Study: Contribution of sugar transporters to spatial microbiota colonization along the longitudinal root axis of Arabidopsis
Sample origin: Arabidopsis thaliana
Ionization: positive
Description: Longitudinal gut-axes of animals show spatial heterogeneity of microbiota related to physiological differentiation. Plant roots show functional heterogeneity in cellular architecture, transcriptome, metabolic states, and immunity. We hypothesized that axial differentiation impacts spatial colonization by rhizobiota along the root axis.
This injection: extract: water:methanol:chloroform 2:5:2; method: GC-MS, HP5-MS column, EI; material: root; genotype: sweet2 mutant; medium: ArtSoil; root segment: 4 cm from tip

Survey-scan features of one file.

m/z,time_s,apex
401.0,1148,1.2e4
505.1,1148,1.2e4
327.0,1148,1.1e4
103.1,1197,5.7e4
361.2,1198,7.4e5
73.1,1198,2.6e5
217.1,1198,2.4e5
147.1,1198,2.4e5
437.2,1198,1.1e5
271.1,1198,9.0e4
169.1,1198,7.6e4
243.1,1198,5.5e4
129.0,1198,5.1e4
451.2,1198,4.8e4
191.1,1198,4.5e4
319.1,1198,4.2e4
204.1,1198,2.6e4
205.1,1198,2.6e4
331.1,1198,2.4e4
230.1,1198,2.0e4
189.0,1198,1.9e4
131.0,1198,1.7e4
320.1,1198,1.7e4
117.0,1198,1.5e4
229.1,1198,1.5e4
257.1,1198,1.5e4
231.1,1198,1.4e4
157.0,1198,1.3e4
209.0,1198,1.1e4
355.1,1198,1.7e5
221.1,1198,1.5e5
429.1,1198,1.3e5
281.0,1198,1.2e5
295.1,1198,4.6e4
431.1,1198,3.9e4
341.0,1198,3.6e4
503.1,1198,3.2e4
369.1,1198,2.1e4
133.0,1198,1.9e4
267.0,1198,1.9e4
